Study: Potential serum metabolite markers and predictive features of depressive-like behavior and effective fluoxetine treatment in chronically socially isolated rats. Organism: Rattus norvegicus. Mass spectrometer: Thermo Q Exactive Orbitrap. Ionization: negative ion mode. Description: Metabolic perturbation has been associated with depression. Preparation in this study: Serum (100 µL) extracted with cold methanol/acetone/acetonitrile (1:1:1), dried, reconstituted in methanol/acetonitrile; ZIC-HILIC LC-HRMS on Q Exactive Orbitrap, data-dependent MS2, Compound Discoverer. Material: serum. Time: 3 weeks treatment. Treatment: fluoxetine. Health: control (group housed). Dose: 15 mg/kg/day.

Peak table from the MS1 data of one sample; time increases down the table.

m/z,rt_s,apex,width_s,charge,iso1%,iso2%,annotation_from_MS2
162.8401,620,1.5e6,16,1,2,32,
92.0352,623,6.5e5,13,-,-,-,
89.0250,627,4.8e7,49,-,-,-,
98.9500,627,7.0e5,13,-,-,-,
231.9319,630,2.1e6,26,-,-,-,
243.9681,633,1.4e6,17,-,-,-,
100.9346,633,8.7e5,13,-,-,-,
116.9299,633,8.1e5,17,-,-,-,
134.8959,633,6.6e5,13,-,-,-,
144.9245,633,6.5e5,13,-,-,-,
115.9220,633,6.3e5,13,-,-,-,
149.9955,637,5.9e5,82,-,-,-,
90.0284,640,1.4e6,49,-,-,-,
128.9609,647,8.5e7,17,1,2,7,
296.8822,647,1.1e7,10,1,4,20,
380.8438,647,9.4e6,10,1,5,27,
464.8049,647,6.2e6,10,-,-,-,
212.9215,647,5.9e6,13,1,3,14,
548.7661,647,4.6e6,10,-,-,-,
632.7281,647,2.7e6,10,-,-,-,
206.1039,647,2.4e6,13,1,9,-,
466.8027,647,2.2e6,10,-,-,-,
550.7643,647,2.1e6,10,-,-,-,
716.6896,647,1.8e6,10,-,-,-,
634.7262,647,1.4e6,10,-,-,-,
800.6510,647,1.1e6,10,-,-,-,
172.9865,647,1.0e6,17,1,4,7,
457.9874,647,7.2e5,13,-,-,-,
146.0833,647,5.9e5,13,1,5,-,
290.0646,647,5.4e5,13,-,-,-,
541.9485,647,5.2e5,13,-,-,-,
128.9557,650,5.4e5,17,-,-,-,
187.1095,660,5.4e5,13,-,-,-,
269.0877,663,6.7e5,10,-,-,-,
89.0250,666,3.9e7,13,-,-,-,
124.0086,670,1.5e8,13,1,2,4,
249.0222,670,9.5e6,10,-,-,-,
125.0080,670,1.1e6,13,-,-,-,
79.9576,670,1.0e6,10,-,-,-,
271.0038,670,9.9e5,16,-,-,-,
191.9955,670,6.1e5,16,-,-,-,
125.0056,670,5.0e5,13,-,-,-,
130.0521,673,3.3e6,13,1,6,-,
217.1196,673,1.3e6,13,-,-,-,
124.0125,673,6.6e5,16,-,-,-,
89.0250,676,4.2e7,16,1,0,-,
135.0311,676,1.0e7,13,1,4,1,
133.0154,676,1.3e6,16,1,5,-,
165.0412,676,1.1e6,13,1,5,-,
149.0464,676,8.2e5,13,1,5,-,
466.1229,676,7.0e5,10,-,-,-,
231.9318,676,6.9e5,20,-,-,-,
160.0624,676,6.5e5,13,-,-,-,
195.0515,676,6.3e5,16,-,-,-,C6H11O7-
75.0089,676,6.0e5,85,-,-,-,
61.9883,676,5.7e5,13,-,-,-,
118.0524,680,8.6e7,10,1,5,-,
123.0627,680,4.9e6,10,-,-,-,
90.0284,680,1.4e6,46,-,-,-,
92.0351,680,6.7e5,82,-,-,-,
130.0633,683,1.4e7,10,-,-,-,
173.0939,683,9.0e6,13,1,7,-,
225.0620,683,4.0e6,13,-,-,-,
186.0390,683,2.3e6,16,1,5,-,
198.0502,686,7.8e6,10,-,-,-,
112.9826,689,1.2e6,20,-,-,-,
112.9870,693,1.8e8,33,1,2,1,
316.9478,693,5.0e7,26,1,5,2,
248.9605,693,4.6e7,29,1,4,1,
384.9356,693,4.0e7,26,1,6,2,
452.9230,693,3.6e7,26,1,8,3,
180.9739,693,3.3e7,29,1,4,1,
520.9100,693,3.1e7,26,1,9,3,
588.8978,693,2.8e7,23,1,10,3,
656.8854,693,2.3e7,23,1,10,3,
724.8730,693,1.7e7,20,1,12,3,
792.8603,693,1.1e7,20,1,13,4,
690.8793,693,6.9e6,20,1,10,-,
758.8668,693,5.9e6,20,1,12,-,
622.8916,693,5.0e6,20,1,9,-,
860.8479,693,3.8e6,20,1,14,-,
826.8541,693,2.7e6,20,-,-,-,
157.0127,693,2.3e6,39,1,6,-,
725.3746,693,1.8e6,16,2,111,-,
759.3686,693,1.8e6,16,-,-,-,
657.3869,693,1.6e6,20,-,-,-,
691.3811,693,1.4e6,20,2,50,-,
793.3621,693,1.3e6,20,2,117,-,
623.3933,693,1.2e6,20,2,38,-,
72.9897,693,1.0e6,20,-,-,-,
466.9380,693,8.5e5,26,1,10,-,
602.9132,693,8.3e5,26,-,-,-,
534.9254,693,8.0e5,26,-,-,-,
80.5443,693,6.6e5,20,-,-,-,
827.3561,693,6.3e5,16,-,-,-,
765.8742,693,6.3e5,20,-,-,-,
697.8869,693,6.0e5,16,-,-,-,
670.9013,693,5.7e5,29,-,-,-,
330.9635,693,5.6e5,29,-,-,-,
398.9508,693,5.5e5,26,-,-,-,
554.9035,693,5.2e5,20,1,11,-,
799.8674,693,5.2e5,20,-,-,-,
146.0470,702,8.5e6,10,1,4,-,
236.0155,702,7.0e6,10,1,6,-,
304.0026,702,4.0e6,10,1,8,-,
168.0287,702,3.9e6,10,-,-,-,
371.9899,702,3.2e6,10,-,-,-,
439.9774,702,2.6e6,10,-,-,-,
214.0338,702,2.5e6,10,-,-,-,
507.9645,702,2.5e6,10,-,-,-,
575.9524,702,2.2e6,10,-,-,-,
643.9401,702,2.0e6,10,-,-,-,
711.9274,702,1.5e6,10,-,-,-,
779.9152,702,1.2e6,10,-,-,-,
684.4069,702,1.2e6,10,-,-,-,
786.3882,702,9.2e5,10,-,-,-,
752.3943,702,7.9e5,10,-,-,-,
650.4126,702,7.9e5,10,-,-,-,
718.4004,702,7.7e5,10,-,-,-,
152.0606,702,7.5e5,10,-,-,-,
242.0294,702,5.9e5,10,-,-,-,
616.4187,702,5.6e5,10,-,-,-,
820.3806,702,5.1e5,10,-,-,-,
602.9628,706,5.1e5,13,-,-,-,
225.0620,715,2.9e6,13,1,8,-,
552.9861,715,1.5e6,10,-,-,-,
87.0093,715,1.3e6,36,-,-,-,
620.9741,715,1.2e6,10,-,-,-,
89.0250,719,3.9e7,19,-,-,-,
213.0499,719,3.7e7,10,1,6,1,
281.0366,719,9.6e6,13,1,7,-,
349.0240,719,6.1e6,13,-,-,-,
381.1002,719,4.7e6,10,-,-,-,
417.0114,719,3.3e6,13,-,-,-,
484.9987,719,2.0e6,10,-,-,-,
145.0630,722,1.2e8,10,1,6,1,
313.1130,722,1.3e7,10,-,-,-,
127.0525,722,9.0e6,10,1,5,-,
128.0366,722,5.1e6,10,1,6,-,
91.0043,722,2.3e6,82,-,-,-,
257.0756,722,1.2e6,13,-,-,-,
146.0601,722,8.9e5,10,-,-,-,
164.0397,725,2.0e6,13,-,-,-,
232.0263,725,6.5e5,13,-,-,-,
216.0493,728,5.7e5,16,-,-,-,
89.0250,732,3.9e7,10,1,3,-,
131.0474,732,1.7e7,13,-,-,-,
172.0237,732,4.8e6,13,1,4,-,
231.0601,732,3.6e6,10,-,-,-,
108.0436,732,2.4e6,10,-,-,-,
258.0705,732,1.9e6,20,-,-,-,
113.0370,732,1.4e6,13,-,-,-,
199.0343,732,1.2e6,13,-,-,-,
114.0209,732,7.0e5,13,-,-,-,
104.0364,735,3.8e7,10,1,3,1,
135.0311,735,1.3e6,16,1,4,-,
188.1048,735,1.0e6,10,-,-,-,
148.0627,735,6.1e5,13,-,-,-,
132.0314,742,2.1e6,13,1,4,-,
137.0418,742,1.0e6,13,-,-,-,
89.0250,745,3.5e7,13,-,-,-,
89.0252,751,3.2e7,17,-,-,-,
87.0094,751,1.1e6,13,-,-,-,
203.0680,758,1.9e6,10,1,7,-,C7H11N2O5-
185.0574,758,5.9e5,13,-,-,-,
89.0250,765,3.7e7,20,-,-,-,
131.0837,765,2.6e7,13,1,6,-,
174.0892,765,2.3e7,13,1,6,-,
91.0043,765,2.0e6,27,-,-,-,
349.1838,765,1.8e6,13,-,-,-,
195.0516,765,1.3e6,20,1,5,-,C6H11O7-
242.0760,765,1.2e6,13,1,7,-,
87.0093,765,1.2e6,17,-,-,-,
371.1657,765,5.6e5,13,-,-,-,C12H24N6NaO6-
92.0350,775,6.2e5,20,-,-,-,
89.0250,781,3.5e7,17,1,3,-,
214.0492,781,2.2e6,13,1,6,-,C5H13NO6P-
274.1045,781,1.5e6,10,1,11,-,C10H16N3O6-
89.0250,791,3.6e7,33,1,3,-,
91.0043,791,1.8e6,23,-,-,-,
87.0094,791,1.2e6,33,-,-,-,
92.0351,791,6.9e5,33,-,-,-,
90.0282,798,1.2e6,17,-,-,-,
253.0501,801,3.0e6,13,1,7,4,
90.0283,811,1.2e6,13,-,-,-,
630.8028,815,1.3e6,17,2,60,-,
89.0249,825,3.2e7,13,1,4,-,
91.0043,831,2.0e6,40,-,-,-,
89.0250,835,3.6e7,46,1,3,-,
87.0094,835,1.2e6,39,-,-,-,
92.0350,835,6.4e5,13,-,-,-,
302.1011,838,8.0e6,13,1,10,1,
242.0803,838,3.0e6,13,1,7,1,
201.0387,838,4.9e5,26,1,6,-,
92.0351,851,7.2e5,106,-,-,-,
61.9882,858,5.2e5,16,-,-,-,
132.8691,861,5.5e5,63,-,-,-,
89.0251,864,3.4e7,30,-,-,-,
91.0043,867,2.0e6,27,-,-,-,
92.0350,867,6.9e5,27,-,-,-,
158.9795,877,1.1e6,23,-,-,-,
61.9883,877,5.8e5,20,-,-,-,
89.0250,894,3.4e7,43,-,-,-,
158.9796,894,1.7e6,20,1,2,14,
158.9795,914,1.5e6,40,-,-,-,
91.0043,917,2.4e6,40,-,-,-,
112.9870,917,2.0e6,125,-,-,-,
87.0094,920,1.2e6,66,-,-,-,
186.1255,920,1.0e6,13,1,9,-,
247.0308,920,5.1e5,13,-,-,-,
89.0250,927,3.3e7,30,-,-,-,
92.0350,940,7.3e5,13,-,-,-,
160.8429,947,8.2e5,10,1,4,-,
162.8401,950,1.3e6,13,1,2,33,
187.8617,950,5.2e5,13,-,-,-,
89.0250,953,3.4e7,20,-,-,-,
61.9882,953,7.6e5,49,-,-,-,
61.9883,963,5.8e5,23,-,-,-,
89.0250,970,3.9e7,23,1,3,-,
154.0633,970,3.7e7,13,1,7,-,
163.0745,970,9.9e6,13,-,-,-,
91.0043,970,2.0e6,53,-,-,-,
309.1315,970,8.0e5,13,1,12,-,
110.0737,970,5.1e5,13,1,4,-,
87.0094,973,1.3e6,33,-,-,-,
89.0250,989,3.7e7,53,-,-,-,
173.1052,993,2.1e7,13,1,7,-,
131.0838,993,6.5e6,13,1,6,-,
183.1133,993,4.4e6,13,-,-,-,
91.0043,993,2.1e6,33,-,-,-,
87.0094,993,1.2e6,26,-,-,-,
138.0946,993,9.2e5,13,-,-,-,
168.0788,999,4.2e6,13,1,7,-,
90.0283,1009,1.3e6,40,-,-,-,
92.0351,1009,8.6e5,76,-,-,-,
103.0411,1009,4.8e5,50,-,-,-,
112.9870,1012,2.0e6,33,-,-,-,
87.0094,1012,1.3e6,10,-,-,-,
145.0994,1016,5.6e6,13,1,6,-,
131.0838,1036,2.5e6,13,1,5,-,
87.0094,1036,1.2e6,53,-,-,-,
89.0250,1049,3.6e7,76,1,3,-,
89.0250,1059,3.3e7,13,1,4,-,
91.0043,1062,2.8e6,30,-,-,-,
112.9870,1062,2.2e6,27,-,-,-,
61.9882,1062,5.3e5,56,-,-,-,
112.9870,1075,1.8e6,13,-,-,-,
307.1509,1089,1.1e6,16,1,12,1,C12H23N2O7-
89.0250,1092,3.5e7,56,1,3,-,
91.0043,1092,2.3e6,30,-,-,-,
112.9870,1092,2.1e6,16,-,-,-,
103.0411,1095,5.0e5,73,-,-,-,
92.0350,1098,7.8e5,26,-,-,-,
92.0351,1122,8.7e5,30,-,-,-,
61.9882,1122,4.9e5,43,-,-,-,
91.0043,1142,2.4e6,53,-,-,-,
89.0250,1145,3.4e7,40,1,3,-,
89.0250,1155,3.4e7,13,1,3,1,
112.9870,1155,2.0e6,132,-,-,-,
87.0094,1155,1.1e6,49,-,-,-,
92.0351,1155,8.9e5,53,-,-,-,
103.0411,1155,4.8e5,379,-,-,-,
126.9371,1155,4.8e5,125,-,-,-,
89.0250,1171,3.5e7,33,-,-,-,
89.0233,1187,5.8e5,20,-,-,-,
92.0351,1194,8.6e5,16,-,-,-,
89.0250,1210,3.3e7,33,-,-,-,
174.9569,1210,4.5e6,33,1,3,1,
91.0043,1214,2.5e6,69,-,-,-,
89.0250,1230,3.2e7,10,-,-,-,
91.0043,1230,2.2e6,20,-,-,-,
112.9870,1237,1.9e6,23,-,-,-,
87.0094,1237,1.2e6,26,-,-,-,
89.0250,1240,3.4e7,13,-,-,-,
92.0350,1243,7.6e5,13,-,-,-,
91.0043,1260,2.5e6,36,-,-,-,
90.0284,1260,1.1e6,122,-,-,-,
92.0351,1260,8.9e5,79,-,-,-,
87.0094,1263,1.1e6,46,-,-,-,
92.0350,1273,8.1e5,23,-,-,-,
89.0250,1293,3.3e7,23,1,3,-,
89.0250,1303,3.3e7,30,-,-,-,
92.0350,1316,7.8e5,33,-,-,-,
160.8430,1319,5.0e5,16,-,-,-,
160.8430,1345,5.6e5,20,-,-,-,
89.0250,1359,3.2e7,20,1,3,1,
92.0351,1359,9.3e5,63,-,-,-,
87.0094,1365,1.1e6,27,-,-,-,
190.9292,1372,3.1e6,40,1,3,1,
146.9398,1372,1.2e6,37,1,2,1,
61.9882,1395,4.8e5,63,-,-,-,
87.0094,1399,1.1e6,23,-,-,-,
92.0351,1399,9.1e5,40,-,-,-,
90.0283,1402,1.1e6,27,-,-,-,
160.8430,1402,7.1e5,27,1,3,97,
132.8691,1402,5.5e5,218,-,-,-,
91.0043,1405,2.8e6,113,-,-,-,
112.9870,1405,1.8e6,172,-,-,-,
89.0250,1415,3.2e7,50,-,-,-,
126.9372,1415,5.0e5,93,-,-,-,
87.0094,1419,1.1e6,33,-,-,-,
89.0250,1438,3.2e7,30,-,-,-,
87.0094,1448,1.1e6,36,-,-,-,
132.8691,1448,4.8e5,23,-,-,-,
91.0043,1458,2.5e6,40,-,-,-,
90.0284,1458,1.1e6,43,-,-,-,
92.0351,1458,9.2e5,66,-,-,-,
170.8342,1462,9.4e5,46,1,5,50,
168.8371,1462,6.2e5,46,-,-,-,
89.0250,1468,3.2e7,33,1,3,-,
89.0250,1481,3.2e7,10,1,3,-,
89.0250,1488,3.1e7,40,1,3,-,
61.9882,1491,4.9e5,79,-,-,-,
132.8691,1491,4.8e5,156,-,-,-,
91.0043,1495,2.6e6,50,-,-,-,
92.0351,1498,8.7e5,17,-,-,-,
160.8430,1501,8.3e5,50,-,-,-,
61.9882,1514,5.1e5,20,-,-,-,
89.0250,1521,2.7e7,20,1,3,1,
87.0094,1521,9.9e5,23,-,-,-,
89.0250,1528,2.8e7,33,1,3,1,
91.0043,1528,2.1e6,60,-,-,-,
112.9870,1528,1.3e6,161,-,-,-,
92.0351,1528,7.8e5,50,-,-,-,
61.9882,1531,5.4e5,23,-,-,-,
160.8430,1548,9.5e5,37,-,-,-,
89.0250,1551,2.6e7,13,-,-,-,
61.9883,1551,5.2e5,10,-,-,-,
92.0350,1558,6.7e5,13,-,-,-,
89.0250,1564,2.6e7,13,-,-,-,
92.0351,1571,6.3e5,24,-,-,-,
87.0094,1581,9.0e5,71,-,-,-,
61.9882,1594,5.6e5,50,-,-,-,
89.0251,1625,2.4e7,40,1,3,-,
160.8431,1625,2.0e6,91,1,2,94,
164.8370,1625,6.1e5,155,-,-,-,
89.0250,1651,1.9e7,13,-,-,-,
160.8431,1655,1.7e6,23,-,-,-,
187.8618,1658,1.2e6,151,-,-,-,
189.8589,1658,7.3e5,151,1,3,15,
90.0283,1665,7.0e5,20,-,-,-,
90.0283,1672,6.6e5,17,-,-,-,
89.0250,1688,2.0e7,27,-,-,-,
160.8431,1705,1.1e6,17,-,-,-,
87.0094,1705,6.6e5,17,-,-,-,
162.8401,1712,1.1e6,47,-,-,-,
90.0283,1712,6.6e5,34,-,-,-,
160.8431,1715,1.2e6,24,-,-,-,
197.8086,1715,1.0e6,74,1,2,46,
195.8115,1715,7.8e5,74,1,2,1,
90.0283,1719,5.3e5,13,-,-,-,
87.0094,1726,4.9e5,30,-,-,-,
89.0250,1739,1.5e7,37,1,4,-,
61.9882,1766,7.6e5,14,-,-,-,
89.0251,1780,1.1e7,35,1,4,-,
61.9882,1780,7.1e5,21,-,-,-,
61.9883,1790,7.2e5,14,-,-,-,
89.0250,1840,1.0e7,18,1,3,-,
89.0251,1857,9.7e6,38,-,-,-,
61.9883,1857,9.2e5,74,-,-,-,
89.0250,1888,8.5e6,28,1,4,-,
61.9882,1917,9.8e5,18,-,-,-,
61.9882,1935,1.1e6,25,-,-,-,
61.9883,1952,1.1e6,25,-,-,-,
89.0251,1959,6.4e6,14,-,-,-,
